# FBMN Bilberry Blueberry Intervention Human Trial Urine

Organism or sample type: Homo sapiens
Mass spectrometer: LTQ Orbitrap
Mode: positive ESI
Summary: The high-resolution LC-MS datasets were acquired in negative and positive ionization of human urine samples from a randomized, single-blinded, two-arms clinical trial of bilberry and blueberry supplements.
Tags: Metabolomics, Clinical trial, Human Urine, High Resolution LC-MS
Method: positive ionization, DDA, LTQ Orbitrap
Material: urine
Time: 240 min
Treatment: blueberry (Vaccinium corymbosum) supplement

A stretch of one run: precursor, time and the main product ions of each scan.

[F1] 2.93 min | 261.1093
{"data": [[68.9443, 106], [68.9493, 126], [68.9558, 92], [68.9606, 154], [68.9660, 161], [68.9779, 99], [68.9816, 118], [68.9869, 119], [68.9918, 154], [69.0137, 105], [69.0209, 99], [69.0318, 96], [69.0487, 90], [91.8702, 94], [143.0410, 101], [151.0722, 999], [191.7778, 154], [243.0994, 97]]}

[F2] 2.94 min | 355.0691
{"data": [[91.8591, 64], [91.8715, 106], [91.8895, 81], [91.9157, 121], [91.9418, 90], [91.9670, 65], [143.0386, 89], [156.9850, 57], [191.7739, 144], [191.8240, 80], [262.8031, 106], [266.9991, 357], [268.9788, 142], [285.0091, 999], [307.6913, 61], [316.9711, 47], [319.0331, 45], [343.2543, 74]]}

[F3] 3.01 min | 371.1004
{"data": [[91.8600, 53], [91.8662, 53], [91.8718, 67], [91.8769, 71], [91.8827, 68], [91.8893, 64], [91.9052, 46], [91.9140, 48], [91.9407, 56], [91.9658, 48], [143.0335, 70], [191.8359, 61], [262.7824, 53], [316.9900, 48], [341.4044, 53], [343.2250, 58], [353.2040, 44], [355.0688, 999]]}

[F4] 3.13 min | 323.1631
{"data": [[91.8601, 151], [91.8680, 124], [91.8734, 119], [91.8809, 97], [91.8887, 194], [91.8979, 96], [91.9119, 110], [91.9172, 95], [91.9355, 144], [91.9615, 117], [143.0329, 170], [168.1924, 104], [191.7699, 172], [191.8288, 112], [262.8020, 159], [278.1053, 999], [307.6798, 147], [316.8625, 121]]}

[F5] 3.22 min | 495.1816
{"data": [[143.0330, 61], [151.0723, 65], [156.9795, 51], [191.7876, 41], [191.8050, 62], [191.8411, 49], [205.0813, 60], [223.0933, 999], [262.8027, 73], [307.6783, 54], [316.9317, 36], [316.9928, 47], [319.1508, 45], [341.4030, 200], [343.2508, 64], [348.9258, 40], [357.9492, 36], [467.2032, 150]]}

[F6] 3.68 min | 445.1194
{"data": [[143.0288, 141], [156.9762, 84], [191.7843, 116], [191.7999, 101], [191.8562, 120], [191.9329, 116], [192.0915, 117], [262.7924, 150], [283.7816, 64], [307.6747, 107], [316.7704, 84], [316.9344, 107], [341.0142, 117], [343.2393, 147], [349.1240, 230], [359.0243, 90], [427.1706, 461], [429.0877, 999]]}

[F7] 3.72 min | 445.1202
{"data": [[143.0237, 121], [191.7881, 78], [191.8085, 98], [191.8544, 120], [191.8790, 69], [192.0116, 71], [192.0909, 87], [262.7931, 134], [316.6727, 82], [316.8596, 105], [341.0159, 107], [341.3968, 83], [343.2353, 123], [353.1762, 84], [357.0514, 72], [359.0298, 69], [427.1704, 89], [429.0875, 999]]}

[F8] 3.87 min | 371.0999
{"data": [[91.8673, 82], [91.8736, 120], [91.8881, 89], [91.8978, 86], [91.9247, 95], [91.9490, 70], [91.9920, 56], [143.0368, 84], [191.7697, 206], [191.8090, 65], [191.8479, 91], [191.9178, 69], [262.7990, 70], [317.0153, 64], [343.2488, 82], [348.9066, 67], [353.2113, 63], [355.0692, 999]]}

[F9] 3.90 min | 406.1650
{"data": [[143.0372, 108], [165.8167, 45], [168.1852, 54], [189.0879, 999], [191.7731, 180], [191.8565, 72], [191.9380, 68], [192.0783, 48], [262.7934, 135], [285.1451, 353], [307.6880, 95], [310.1069, 359], [316.7555, 50], [316.9276, 80], [317.0292, 53], [341.3249, 49], [343.2397, 109], [348.9257, 66]]}

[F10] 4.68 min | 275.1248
{"data": [[148.0614, 26], [165.0879, 999], [229.1190, 156], [257.1139, 321]]}

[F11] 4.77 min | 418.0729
{"data": [[143.0313, 165], [156.9776, 84], [168.1859, 72], [170.9621, 65], [191.7822, 149], [191.8020, 75], [191.8331, 69], [191.8788, 66], [262.7934, 119], [272.3419, 69], [307.6749, 102], [316.7638, 78], [316.9282, 89], [330.0939, 999], [341.3362, 86], [343.2385, 120], [353.1924, 79], [374.0768, 152]]}

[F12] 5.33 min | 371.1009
{"data": [[91.8623, 114], [91.8755, 78], [91.8882, 125], [91.9013, 63], [91.9126, 76], [128.1638, 156], [139.0029, 58], [143.0166, 79], [143.0322, 74], [143.0422, 84], [143.0590, 85], [173.0975, 59], [262.8041, 106], [341.4200, 81], [341.6916, 75], [343.2542, 114], [353.2393, 98], [355.0689, 999]]}

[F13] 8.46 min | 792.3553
{"data": [[262.7898, 125], [289.1645, 58], [307.6981, 85], [316.6924, 64], [343.2340, 109], [348.9253, 53], [390.9212, 56], [406.2751, 53], [467.1803, 253], [474.9210, 100], [572.1617, 287], [604.2546, 73], [606.2769, 85], [620.6269, 54], [620.9496, 62], [622.2679, 999], [672.7410, 228], [683.8870, 59]]}

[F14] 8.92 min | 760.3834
{"data": [[262.7950, 51], [280.1324, 22], [307.6905, 23], [316.7681, 29], [316.8774, 22], [316.9705, 22], [343.2394, 50], [353.2241, 30], [376.1092, 25], [467.0460, 36], [467.1870, 119], [572.1567, 117], [590.2958, 999], [637.5634, 22], [650.3671, 25], [672.7436, 108], [672.9881, 34], [683.8972, 27]]}

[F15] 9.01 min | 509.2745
{"data": [[143.0322, 42], [156.9794, 37], [191.7881, 38], [191.8107, 33], [191.8490, 38], [191.8841, 32], [191.9449, 24], [262.7985, 39], [307.6785, 35], [316.8501, 35], [343.2478, 42], [348.9253, 34], [383.8386, 25], [447.2747, 282], [448.2583, 216], [465.2848, 999], [467.1940, 115], [474.9249, 51]]}

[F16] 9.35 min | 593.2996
{"data": [[191.7697, 240], [191.7859, 137], [191.8483, 115], [191.8651, 83], [191.8827, 91], [191.9413, 97], [262.8044, 183], [307.6812, 112], [317.0218, 84], [343.2564, 150], [348.9225, 79], [392.1984, 999], [436.1907, 207], [466.9253, 81], [467.2058, 350], [474.9242, 114], [548.2372, 256], [572.1357, 323]]}

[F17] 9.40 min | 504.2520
{"data": [[143.0424, 50], [170.9772, 38], [191.7676, 61], [191.7918, 76], [191.8351, 45], [191.8608, 66], [262.8063, 64], [300.0581, 39], [341.3905, 37], [343.2603, 79], [348.9293, 60], [353.2409, 39], [383.8430, 39], [392.1989, 999], [467.2155, 171], [474.9317, 60], [480.8226, 61], [480.8928, 40]]}

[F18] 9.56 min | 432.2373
{"data": [[125.1612, 52], [143.0341, 134], [173.0697, 59], [191.7693, 268], [191.8125, 76], [191.8298, 82], [191.8401, 61], [262.7957, 104], [267.1198, 77], [270.2902, 52], [280.1209, 65], [316.7742, 87], [341.3539, 73], [343.2423, 162], [348.9071, 78], [369.1614, 76], [383.8078, 58], [387.1792, 999]]}

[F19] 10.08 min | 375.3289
{"data": [[91.8585, 37], [91.8657, 26], [91.8710, 29], [91.9060, 33], [123.1167, 33], [137.1315, 28], [143.0283, 38], [191.7931, 42], [191.8083, 22], [211.2054, 244], [229.2162, 28], [262.7856, 32], [313.2366, 999], [316.7205, 26], [343.2310, 23], [348.9129, 22], [353.2212, 21]]}

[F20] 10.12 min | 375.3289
{"data": [[91.8672, 37], [91.8856, 36], [91.8991, 24], [91.9125, 45], [91.9251, 24], [91.9380, 44], [91.9631, 26], [137.1317, 33], [143.0322, 47], [191.7968, 31], [191.8751, 23], [211.2052, 225], [262.8001, 37], [307.6777, 34], [313.2367, 999], [316.7567, 28], [343.2489, 41], [353.2014, 32]]}

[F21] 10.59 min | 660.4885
{"data": [[191.7853, 117], [191.8373, 51], [191.8627, 102], [191.9395, 51], [211.9783, 41], [229.2171, 49], [262.8105, 68], [273.2428, 45], [307.6750, 55], [317.0216, 52], [343.2629, 82], [353.2059, 59], [467.2151, 218], [474.9130, 67], [503.3046, 45], [572.1287, 225], [621.2239, 54], [643.4613, 999]]}

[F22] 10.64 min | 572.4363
{"data": [[156.1783, 22], [191.7682, 36], [191.8304, 39], [209.1160, 23], [229.2148, 36], [262.8051, 46], [265.1628, 37], [273.2444, 50], [307.6732, 33], [316.7815, 26], [316.8669, 26], [343.2545, 57], [385.0979, 23], [415.2494, 48], [467.2037, 107], [474.9511, 50], [511.3946, 32], [555.4094, 999]]}

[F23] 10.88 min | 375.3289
{"data": [[91.8731, 294], [91.8948, 141], [91.9038, 98], [91.9397, 91], [91.9468, 125], [91.9716, 133], [143.0293, 138], [156.9743, 98], [191.8092, 137], [191.8273, 100], [191.8611, 84], [191.8853, 91], [211.2048, 179], [262.8072, 119], [307.6678, 89], [313.2365, 999], [316.8015, 87], [343.2580, 134]]}

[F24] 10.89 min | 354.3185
{"data": [[91.8611, 175], [91.8703, 150], [91.8815, 121], [91.8902, 181], [91.9045, 99], [91.9151, 124], [91.9352, 150], [91.9614, 124], [91.9868, 112], [143.0289, 156], [191.9109, 107], [262.8092, 139], [307.6688, 105], [313.2923, 306], [316.9861, 106], [331.3021, 999], [343.2584, 130], [348.9081, 95]]}

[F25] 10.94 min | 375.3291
{"data": [[91.8578, 147], [91.8809, 161], [91.8903, 104], [91.8989, 92], [91.9075, 100], [91.9370, 121], [91.9622, 102], [91.9884, 84], [143.0310, 88], [173.0614, 90], [191.7984, 117], [191.8758, 105], [211.2051, 227], [262.8049, 120], [313.2366, 999], [343.2553, 118], [348.9288, 95], [353.2052, 155]]}

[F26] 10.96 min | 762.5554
{"data": [[262.8101, 150], [282.0673, 67], [287.2608, 83], [307.6704, 66], [316.8127, 65], [316.8848, 99], [343.2618, 126], [348.9345, 70], [390.0792, 63], [441.2714, 76], [467.2162, 330], [474.9297, 109], [572.1121, 307], [621.0631, 103], [672.7872, 228], [683.9075, 86], [742.3538, 67], [745.5294, 999]]}

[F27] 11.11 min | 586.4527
{"data": [[191.7762, 27], [191.8300, 30], [191.8893, 31], [243.2312, 45], [262.7974, 46], [287.2576, 75], [316.7754, 32], [316.9840, 24], [343.2447, 50], [348.9243, 31], [353.1740, 37], [415.2521, 74], [467.1946, 99], [474.9216, 39], [481.3684, 29], [525.4048, 32], [569.4247, 999], [572.0841, 99]]}

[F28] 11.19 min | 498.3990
{"data": [[128.9340, 28], [143.0179, 79], [173.0508, 83], [191.8330, 54], [191.9854, 28], [262.7904, 58], [299.1109, 31], [316.7479, 55], [316.8751, 43], [327.1999, 52], [343.2353, 63], [348.9080, 36], [353.1628, 123], [406.8871, 34], [467.1811, 154], [474.8999, 66], [480.6951, 177], [481.3724, 999]]}

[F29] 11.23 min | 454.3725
{"data": [[143.0318, 127], [156.9781, 90], [191.7826, 54], [191.8041, 100], [191.8809, 91], [262.8105, 93], [262.8778, 50], [307.6773, 53], [316.7255, 58], [316.9274, 69], [341.3290, 52], [341.3872, 71], [341.7424, 55], [343.2592, 101], [348.9102, 64], [363.7903, 184], [408.7866, 52], [437.3462, 999]]}

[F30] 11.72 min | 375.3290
{"data": [[91.8745, 160], [91.9006, 142], [91.9136, 72], [91.9289, 89], [143.0307, 157], [168.1946, 75], [190.9621, 155], [190.9868, 247], [191.0022, 242], [191.8102, 116], [211.2054, 207], [262.8020, 108], [307.6745, 114], [313.2367, 999], [316.7165, 87], [316.8362, 87], [343.2527, 149], [348.9296, 75]]}

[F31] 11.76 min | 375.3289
{"data": [[91.8576, 134], [91.8692, 77], [91.8784, 72], [91.8836, 155], [91.8986, 80], [91.9057, 101], [91.9242, 89], [91.9496, 107], [143.0401, 135], [191.7763, 137], [191.8387, 92], [211.2054, 215], [262.7995, 162], [307.6943, 90], [313.2365, 999], [316.6675, 74], [316.7492, 62], [343.2477, 177]]}
